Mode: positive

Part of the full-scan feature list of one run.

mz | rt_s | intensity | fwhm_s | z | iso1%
448.372 | 1054 | 8.7e1 | 28 | - | -
754.625 | 1054 | 8.2e1 | 8 | - | -
768.656 | 1054 | 5.9e1 | 3 | - | -
610.168 | 1054 | 5.6e1 | 8 | - | -
336.285 | 1054 | 5.2e1 | 8 | - | -
195.124 | 1054 | 3.6e1 | 6 | - | -
481.430 | 1055 | 1.1e2 | 28 | - | -
654.554 | 1055 | 1.1e2 | 4 | - | -
554.445 | 1055 | 9.1e1 | 7 | - | -
697.579 | 1055 | 8.0e1 | 10 | - | -
423.349 | 1055 | 7.7e1 | 5 | - | -
497.462 | 1055 | 7.3e1 | 4 | - | -
460.370 | 1055 | 6.0e1 | 4 | - | -
502.413 | 1055 | 9.0e1 | 18 | - | -
651.621 | 1055 | 9.0e1 | 8 | - | -
102.089 | 1055 | 8.5e1 | 9 | - | -
713.589 | 1055 | 7.3e1 | 4 | - | -
673.615 | 1055 | 6.8e1 | 11 | - | -
433.340 | 1055 | 6.6e1 | 13 | - | -
570.565 | 1055 | 5.6e1 | 6 | - | -
403.291 | 1055 | 4.4e1 | 4 | - | -
412.378 | 1055 | 4.3e1 | 3 | - | -
575.513 | 1056 | 9.7e1 | 5 | - | -
716.674 | 1056 | 7.3e1 | 4 | - | -
729.583 | 1056 | 5.9e1 | 4 | - | -
754.638 | 1056 | 5.9e1 | 4 | - | -
584.589 | 1056 | 5.5e1 | 4 | - | -
653.646 | 1056 | 5.2e1 | 7 | - | -
615.499 | 1056 | 1.4e2 | 4 | - | -
585.471 | 1056 | 1.4e2 | 19 | - | -
473.348 | 1056 | 1.2e2 | 5 | - | -
443.324 | 1056 | 1.2e2 | 16 | - | -
105.954 | 1056 | 1.0e2 | 5 | - | -
706.648 | 1056 | 9.1e1 | 4 | - | -
678.670 | 1056 | 8.9e1 | 4 | - | -
498.481 | 1056 | 8.6e1 | 4 | - | -
643.556 | 1056 | 7.6e1 | 2 | - | -
145.988 | 1056 | 6.1e1 | 7 | - | -
751.499 | 1056 | 6.0e1 | 3 | - | -
358.258 | 1056 | 5.7e1 | 9 | - | -
795.524 | 1056 | 4.8e1 | 7 | - | -
718.545 | 1056 | 4.8e1 | 4 | - | -
834.201 | 1056 | 4.3e1 | 5 | - | -
676.636 | 1057 | 1.3e2 | 4 | - | -
429.305 | 1057 | 1.1e2 | 26 | - | -
415.292 | 1057 | 1.1e2 | 30 | - | -
371.271 | 1057 | 9.1e1 | 8 | - | -
694.664 | 1057 | 8.3e1 | 5 | - | -
229.140 | 1057 | 6.3e1 | 15 | - | -
444.335 | 1057 | 5.6e1 | 8 | - | -
430.317 | 1057 | 4.8e1 | 12 | - | -
331.203 | 1057 | 4.2e1 | 12 | - | -
797.133 | 1057 | 1.2e2 | 3 | - | -
547.368 | 1057 | 9.4e1 | 7 | - | -
692.656 | 1057 | 9.2e1 | 5 | - | -
533.348 | 1058 | 1.2e2 | 6 | - | -
484.468 | 1058 | 7.6e1 | 6 | - | -
707.476 | 1058 | 6.8e1 | 18 | - | -
399.294 | 1058 | 6.3e1 | 8 | - | -
393.304 | 1058 | 6.3e1 | 4 | - | -
471.350 | 1058 | 5.8e1 | 4 | - | -
584.478 | 1058 | 1.3e2 | 6 | - | -
217.102 | 1058 | 1.2e2 | 45 | - | -
637.624 | 1058 | 7.9e1 | 6 | - | -
434.359 | 1058 | 6.3e1 | 5 | - | -
145.984 | 1058 | 4.3e1 | 4 | - | -
507.445 | 1059 | 1.2e2 | 6 | - | -
649.600 | 1059 | 1.0e2 | 6 | - | -
652.540 | 1059 | 8.6e1 | 6 | - | -
724.631 | 1059 | 8.4e1 | 5 | - | -
664.639 | 1059 | 1.4e2 | 6 | - | -
609.590 | 1059 | 1.2e2 | 9 | - | -
408.346 | 1059 | 9.2e1 | 41 | - | -
583.468 | 1059 | 8.7e1 | 6 | - | -
719.529 | 1059 | 6.0e1 | 4 | - | -
675.642 | 1059 | 5.9e1 | 6 | - | -
768.641 | 1059 | 5.5e1 | 8 | - | -
698.195 | 1059 | 4.1e1 | 4 | - | -
571.453 | 1060 | 1.3e2 | 6 | - | -
641.534 | 1060 | 1.1e2 | 7 | - | -
595.470 | 1060 | 7.4e1 | 7 | - | -
380.325 | 1060 | 7.1e1 | 4 | - | -
723.471 | 1060 | 4.3e1 | 4 | - | -
679.412 | 1060 | 4.2e1 | 5 | - | -
703.675 | 1060 | 3.7e1 | 5 | - | -
567.538 | 1060 | 1.3e2 | 11 | - | -
678.651 | 1060 | 1.1e2 | 6 | - | -
661.615 | 1060 | 9.8e1 | 11 | - | -
498.489 | 1060 | 8.5e1 | 4 | - | -
645.589 | 1060 | 8.2e1 | 5 | - | -
423.342 | 1060 | 8.0e1 | 4 | - | -
666.661 | 1060 | 7.3e1 | 5 | - | -
666.552 | 1060 | 6.7e1 | 3 | - | -
539.416 | 1060 | 6.6e1 | 4 | - | -
458.353 | 1060 | 4.3e1 | 5 | - | -
366.312 | 1061 | 1.4e2 | 41 | - | -
493.431 | 1061 | 1.3e2 | 18 | - | -
613.508 | 1061 | 1.1e2 | 9 | - | -
540.425 | 1061 | 9.4e1 | 15 | - | -
587.356 | 1061 | 5.8e1 | 6 | - | -
368.298 | 1061 | 5.8e1 | 3 | - | -
751.505 | 1061 | 5.4e1 | 5 | - | -
463.384 | 1061 | 1.3e2 | 10 | - | -
627.525 | 1061 | 1.1e2 | 6 | - | -
657.547 | 1061 | 1.1e2 | 7 | - | -
443.319 | 1061 | 1.0e2 | 4 | - | -
488.395 | 1061 | 1.0e2 | 9 | - | -
439.383 | 1061 | 1.0e2 | 18 | - | -
682.601 | 1061 | 9.5e1 | 11 | - | -
702.648 | 1061 | 8.4e1 | 4 | - | -
713.602 | 1061 | 7.6e1 | 5 | - | -
659.496 | 1061 | 7.6e1 | 4 | - | -
405.309 | 1061 | 7.0e1 | 7 | - | -
432.341 | 1061 | 4.8e1 | 5 | - | -
612.519 | 1062 | 1.4e2 | 8 | - | -
465.399 | 1062 | 1.3e2 | 41 | - | -
598.497 | 1062 | 1.2e2 | 9 | - | -
595.573 | 1062 | 1.2e2 | 14 | - | -
525.490 | 1062 | 1.2e2 | 10 | - | -
581.563 | 1062 | 1.1e2 | 3 | - | -
559.477 | 1062 | 1.0e2 | 5 | - | -
501.398 | 1062 | 1.0e2 | 18 | - | -
663.617 | 1062 | 9.2e1 | 5 | - | -
497.467 | 1062 | 8.5e1 | 7 | - | -
700.646 | 1062 | 7.7e1 | 6 | - | -
582.472 | 1062 | 7.4e1 | 11 | - | -
719.515 | 1062 | 7.1e1 | 5 | - | -
761.560 | 1062 | 4.7e1 | 4 | - | -
685.183 | 1062 | 4.0e1 | 7 | - | -
654.568 | 1062 | 1.3e2 | 3 | - | -
515.412 | 1062 | 1.2e2 | 11 | - | -
623.603 | 1062 | 9.9e1 | 7 | - | -
726.611 | 1062 | 9.3e1 | 6 | - | -
680.676 | 1062 | 8.5e1 | 8 | - | -
555.552 | 1062 | 6.9e1 | 6 | - | -
688.505 | 1062 | 5.5e1 | 4 | - | -
790.572 | 1062 | 5.4e1 | 2 | - | -
466.415 | 1063 | 1.4e2 | 31 | - | -
512.401 | 1063 | 1.4e2 | 8 | - | -
701.570 | 1063 | 1.3e2 | 6 | - | -
464.400 | 1063 | 1.3e2 | 10 | - | -
499.388 | 1063 | 1.1e2 | 10 | - | -
447.348 | 1063 | 1.0e2 | 8 | - | -
461.364 | 1063 | 1.0e2 | 12 | - | -
702.509 | 1063 | 1.0e2 | 4 | - | -
633.584 | 1063 | 9.9e1 | 6 | - | -
671.568 | 1063 | 9.7e1 | 2 | - | -
471.352 | 1063 | 7.1e1 | 5 | - | -
593.464 | 1063 | 7.0e1 | 4 | - | -
547.376 | 1063 | 6.3e1 | 4 | - | -
832.209 | 1063 | 6.2e1 | 5 | - | -
786.612 | 1063 | 5.5e1 | 3 | - | -
403.289 | 1063 | 3.7e1 | 4 | - | -
799.631 | 1063 | 3.7e1 | 6 | - | -
424.360 | 1063 | 1.4e2 | 39 | - | -
475.383 | 1063 | 1.4e2 | 58 | - | -
530.436 | 1063 | 1.3e2 | 4 | - | -
575.510 | 1063 | 1.3e2 | 4 | - | -
658.596 | 1063 | 1.2e2 | 5 | - | -
599.498 | 1063 | 1.2e2 | 12 | - | -
712.602 | 1063 | 1.1e2 | 4 | - | -
512.501 | 1063 | 1.1e2 | 8 | - | -
467.412 | 1063 | 1.0e2 | 9 | - | -
569.450 | 1063 | 9.0e1 | 5 | - | -
689.506 | 1063 | 9.0e1 | 7 | - | -
395.327 | 1063 | 8.1e1 | 10 | - | -
470.445 | 1063 | 7.7e1 | 7 | - | -
782.641 | 1063 | 6.0e1 | 4 | - | -
432.333 | 1063 | 5.2e1 | 10 | - | -
804.610 | 1063 | 4.7e1 | 5 | - | -
556.439 | 1064 | 1.4e2 | 5 | - | -
530.442 | 1064 | 1.3e2 | 10 | - | -
459.336 | 1064 | 1.1e2 | 9 | - | -
431.320 | 1064 | 1.0e2 | 19 | - | -
631.562 | 1064 | 9.9e1 | 5 | - | -
409.344 | 1064 | 9.4e1 | 32 | - | -
498.489 | 1064 | 9.4e1 | 5 | - | -
746.554 | 1064 | 9.3e1 | 4 | - | -
541.532 | 1064 | 7.1e1 | 6 | - | -
367.315 | 1064 | 6.7e1 | 6 | - | -
527.520 | 1064 | 6.6e1 | 10 | - | -
338.331 | 1064 | 5.5e1 | 5 | - | -
906.229 | 1064 | 5.2e1 | 6 | 1 | 80
789.590 | 1064 | 4.4e1 | 3 | - | -
542.555 | 1064 | 4.1e1 | 5 | - | -
503.412 | 1064 | 1.4e2 | 16 | - | -
495.442 | 1064 | 1.3e2 | 17 | - | -
585.465 | 1064 | 1.3e2 | 4 | - | -
473.357 | 1064 | 1.3e2 | 10 | - | -
690.652 | 1064 | 1.2e2 | 8 | - | -
443.326 | 1064 | 1.1e2 | 5 | - | -
407.325 | 1064 | 1.1e2 | 16 | - | -
447.343 | 1064 | 1.0e2 | 4 | - | -
335.274 | 1064 | 1.0e2 | 3 | - | -
450.392 | 1064 | 9.6e1 | 6 | - | -
422.353 | 1064 | 8.8e1 | 6 | - | -
435.355 | 1064 | 8.2e1 | 11 | - | -
425.368 | 1064 | 8.1e1 | 4 | - | -
733.547 | 1064 | 7.6e1 | 6 | - | -
322.287 | 1064 | 7.0e1 | 6 | - | -
630.457 | 1064 | 7.0e1 | 4 | - | -
702.667 | 1064 | 6.8e1 | 8 | - | -
575.396 | 1064 | 6.6e1 | 4 | - | -
610.161 | 1064 | 6.5e1 | 12 | - | -
368.301 | 1064 | 6.4e1 | 5 | - | -
381.318 | 1064 | 5.5e1 | 18 | - | -
780.654 | 1064 | 4.5e1 | 6 | - | -
352.292 | 1064 | 4.1e1 | 5 | - | -
982.233 | 1064 | 3.9e1 | 4 | - | -
843.646 | 1064 | 3.5e1 | 4 | - | -
664.644 | 1065 | 1.3e2 | 6 | - | -
557.451 | 1065 | 1.3e2 | 4 | - | -
451.387 | 1065 | 1.2e2 | 11 | - | -
526.517 | 1065 | 1.1e2 | 6 | - | -
476.404 | 1065 | 1.1e2 | 14 | - | -
596.480 | 1065 | 1.0e2 | 7 | - | -
704.663 | 1065 | 8.0e1 | 5 | - | -
692.665 | 1065 | 7.8e1 | 5 | - | -
832.223 | 1065 | 5.4e1 | 5 | - | -
458.352 | 1065 | 4.9e1 | 3 | - | -
593.557 | 1065 | 1.4e2 | 9 | - | -
584.485 | 1065 | 1.4e2 | 4 | - | -
505.425 | 1065 | 1.4e2 | 9 | - | -
559.466 | 1065 | 1.3e2 | 4 | - | -
504.434 | 1065 | 1.3e2 | 7 | - | -
647.589 | 1065 | 1.2e2 | 10 | - | -
490.414 | 1065 | 1.2e2 | 8 | - | -
612.515 | 1065 | 1.2e2 | 3 | - | -
643.542 | 1065 | 1.2e2 | 8 | - | -
453.399 | 1065 | 1.1e2 | 12 | - | -
544.467 | 1065 | 1.1e2 | 5 | - | -
489.402 | 1065 | 1.1e2 | 5 | - | -
313.230 | 1065 | 1.0e2 | 9 | - | -
515.416 | 1065 | 1.0e2 | 5 | - | -
655.554 | 1065 | 1.0e2 | 8 | - | -
380.321 | 1065 | 9.3e1 | 4 | - | -
437.369 | 1065 | 9.1e1 | 7 | - | -
429.305 | 1065 | 8.3e1 | 7 | - | -
436.368 | 1065 | 8.2e1 | 7 | - | -
484.470 | 1065 | 7.7e1 | 3 | - | -
679.653 | 1065 | 7.1e1 | 7 | - | -
368.292 | 1065 | 5.7e1 | 5 | - | -
383.324 | 1065 | 4.8e1 | 5 | - | -
355.279 | 1065 | 4.4e1 | 4 | - | -
828.644 | 1065 | 4.0e1 | 4 | - | -
477.399 | 1066 | 1.4e2 | 57 | - | -
543.433 | 1066 | 1.3e2 | 10 | - | -
527.417 | 1066 | 1.3e2 | 9 | - | -
581.554 | 1066 | 1.2e2 | 4 | - | -
629.524 | 1066 | 1.2e2 | 3 | - | -
655.543 | 1066 | 1.1e2 | 6 | - | -
449.367 | 1066 | 1.1e2 | 7 | - | -
710.618 | 1066 | 9.7e1 | 3 | - | -
703.529 | 1066 | 9.6e1 | 11 | - | -
502.412 | 1066 | 9.4e1 | 7 | - | -
673.612 | 1066 | 8.4e1 | 4 | - | -
675.626 | 1066 | 8.1e1 | 6 | - | -
721.547 | 1066 | 8.0e1 | 6 | - | -
697.581 | 1066 | 7.9e1 | 3 | - | -
568.447 | 1066 | 7.1e1 | 7 | - | -
661.630 | 1066 | 7.1e1 | 4 | - | -
354.283 | 1066 | 6.5e1 | 5 | - | -
660.475 | 1066 | 5.5e1 | 7 | - | -
513.498 | 1066 | 4.9e1 | 3 | - | -
545.458 | 1066 | 1.3e2 | 8 | - | -
479.411 | 1066 | 1.2e2 | 3 | - | -
464.406 | 1066 | 1.2e2 | 3 | - | -
421.336 | 1066 | 1.2e2 | 5 | - | -
583.473 | 1066 | 1.0e2 | 5 | - | -
423.350 | 1066 | 1.0e2 | 6 | - | -
397.331 | 1066 | 9.6e1 | 5 | - | -
533.351 | 1066 | 8.3e1 | 5 | - | -
652.531 | 1066 | 6.0e1 | 3 | - | -
412.372 | 1066 | 5.6e1 | 9 | - | -
833.206 | 1066 | 4.9e1 | 9 | - | -
173.078 | 1066 | 3.8e1 | 3 | - | -
273.163 | 1067 | 1.3e2 | 40 | - | -
638.629 | 1067 | 1.2e2 | 9 | - | -
717.545 | 1067 | 7.9e1 | 5 | - | -
420.339 | 1067 | 7.4e1 | 14 | - | -
659.597 | 1067 | 7.1e1 | 5 | - | -
691.503 | 1067 | 6.1e1 | 5 | - | -
457.338 | 1067 | 5.9e1 | 8 | - | -
394.330 | 1067 | 7.8e1 | 17 | - | -
583.584 | 1067 | 6.6e1 | 5 | - | -
215.124 | 1067 | 6.2e1 | 21 | - | -
145.988 | 1067 | 6.0e1 | 3 | - | -
427.390 | 1067 | 4.5e1 | 4 | - | -
104.009 | 1069 | 1.1e2 | 2 | - | -
422.787 | 1069 | 9.6e1 | 3 | - | -
320.839 | 1070 | 9.5e1 | 3 | - | -
137.967 | 1070 | 6.4e1 | 4 | - | -
170.965 | 1071 | 8.3e1 | 2 | - | -
398.750 | 1072 | 5.9e1 | 3 | - | -
272.889 | 1072 | 4.2e1 | 3 | - | -
127.967 | 1072 | 3.5e1 | 6 | - | -
301.886 | 1072 | 6.0e1 | 10 | - | -
254.907 | 1072 | 3.8e1 | 3 | - | -
277.858 | 1073 | 1.0e2 | 4 | - | -
298.880 | 1073 | 5.7e1 | 7 | - | -
312.880 | 1073 | 4.6e1 | 5 | - | -
156.971 | 1073 | 9.5e1 | 6 | - | -
190.979 | 1073 | 8.7e1 | 7 | - | -
110.522 | 1073 | 7.5e1 | 5 | - | -
296.863 | 1073 | 6.9e1 | 4 | - | -
512.809 | 1073 | 4.6e1 | 4 | - | -
318.874 | 1073 | 4.2e1 | 5 | - | -
130.009 | 1074 | 9.3e1 | 11 | - | -
109.021 | 1074 | 4.7e1 | 11 | - | -
184.979 | 1074 | 9.5e1 | 5 | - | -
305.877 | 1074 | 7.2e1 | 2 | - | -
112.961 | 1074 | 5.9e1 | 16 | - | -
163.992 | 1074 | 5.7e1 | 7 | - | -
308.878 | 1074 | 4.4e1 | 2 | - | -
110.520 | 1075 | 9.5e1 | 13 | - | -
276.893 | 1075 | 6.4e1 | 2 | - | -
262.865 | 1075 | 4.5e1 | 7 | - | -
416.773 | 1075 | 3.5e1 | 6 | - | -
171.993 | 1075 | 1.1e2 | 15 | - | -
275.886 | 1075 | 9.3e1 | 13 | - | -
328.890 | 1075 | 6.3e1 | 5 | - | -
291.858 | 1075 | 5.0e1 | 10 | - | -
408.778 | 1076 | 1.4e2 | 12 | 1 | 25
297.877 | 1076 | 1.4e2 | 10 | - | -
183.983 | 1076 | 8.7e1 | 6 | - | -
102.015 | 1076 | 6.5e1 | 18 | - | -
494.790 | 1076 | 5.6e1 | 7 | - | -
152.997 | 1076 | 5.2e1 | 11 | - | -
406.786 | 1076 | 4.7e1 | 6 | 1 | 39
260.872 | 1076 | 4.1e1 | 5 | - | -
147.969 | 1076 | 1.3e2 | 14 | - | -
263.863 | 1076 | 6.0e1 | 20 | - | -
112.958 | 1076 | 4.6e1 | 5 | - | -
371.787 | 1076 | 4.5e1 | 3 | - | -
192.974 | 1076 | 4.2e1 | 6 | - | -
512.803 | 1076 | 4.2e1 | 7 | - | -
260.877 | 1077 | 5.6e1 | 11 | - | -
180.990 | 1077 | 5.4e1 | 7 | - | -
314.877 | 1077 | 3.5e1 | 6 | - | -
254.858 | 1077 | 7.7e1 | 6 | - | -
453.763 | 1078 | 8.1e1 | 2 | - | -
288.888 | 1078 | 6.6e1 | 7 | - | -
259.886 | 1078 | 1.1e2 | 16 | - | -
155.992 | 1078 | 6.8e1 | 8 | - | -
480.699 | 1078 | 6.6e1 | 4 | - | -
597.625 | 1078 | 3.6e1 | 7 | - | -
114.968 | 1079 | 1.3e2 | 23 | - | -
183.986 | 1079 | 7.7e1 | 8 | - | -
481.709 | 1079 | 4.3e1 | 12 | - | -
286.880 | 1079 | 4.1e1 | 11 | - | -
200.997 | 1079 | 5.3e1 | 12 | - | -
509.709 | 1079 | 4.9e1 | 9 | - | -
481.703 | 1079 | 3.9e1 | 6 | - | -
184.984 | 1080 | 7.9e1 | 9 | - | -
263.866 | 1080 | 6.3e1 | 5 | - | -
364.782 | 1080 | 3.7e1 | 6 | - | -
404.794 | 1080 | 3.7e1 | 9 | - | -
140.998 | 1080 | 3.7e1 | 15 | - | -
247.942 | 1081 | 6.1e1 | 6 | - | -
289.884 | 1081 | 3.6e1 | 5 | - | -
276.895 | 1081 | 6.7e1 | 10 | - | -
361.788 | 1081 | 3.9e1 | 4 | - | -
318.787 | 1082 | 7.6e1 | 10 | - | -
480.713 | 1082 | 7.4e1 | 9 | - | -
131.973 | 1082 | 3.8e1 | 15 | - | -
254.855 | 1082 | 5.6e1 | 6 | - | -
244.866 | 1083 | 5.4e1 | 8 | - | -
140.959 | 1084 | 5.0e1 | 6 | - | -
126.964 | 1086 | 3.6e1 | 6 | - | -
112.963 | 1087 | 4.9e1 | 4 | - | -
303.878 | 1088 | 4.8e1 | 4 | - | -
145.930 | 1089 | 3.8e1 | 5 | - | -
363.788 | 1089 | 6.0e1 | 7 | - | -
303.885 | 1090 | 4.4e1 | 4 | - | -
111.970 | 1090 | 9.2e1 | 11 | - | -
145.933 | 1090 | 4.8e1 | 6 | - | -
276.891 | 1091 | 4.1e1 | 9 | - | -
139.964 | 1095 | 6.8e1 | 18 | - | -
258.880 | 1096 | 1.1e2 | 9 | - | -
145.930 | 1103 | 4.3e1 | 22 | - | -
182.973 | 1110 | 4.5e1 | 3 | - | -
142.959 | 1116 | 4.8e1 | 6 | - | -
143.960 | 1118 | 6.5e1 | 54 | - | -
258.877 | 1118 | 3.5e1 | 6 | - | -
117.935 | 1121 | 5.6e1 | 28 | - | -
146.937 | 1126 | 6.2e1 | 37 | - | -
145.933 | 1130 | 4.5e1 | 5 | - | -
246.861 | 1130 | 3.4e1 | 12 | - | -
139.967 | 1131 | 4.0e1 | 6 | - | -
117.937 | 1135 | 6.3e1 | 4 | - | -
186.959 | 1138 | 3.4e1 | 10 | - | -
145.933 | 1143 | 6.1e1 | 5 | - | -
130.969 | 1144 | 4.1e1 | 9 | - | -
146.937 | 1148 | 5.1e1 | 20 | - | -
145.932 | 1151 | 5.4e1 | 6 | - | -
117.935 | 1155 | 6.5e1 | 32 | - | -
145.929 | 1159 | 5.0e1 | 7 | - | -
128.951 | 1161 | 4.2e1 | 6 | - | -
130.966 | 1162 | 4.1e1 | 6 | - | -
146.935 | 1167 | 4.8e1 | 4 | - | -
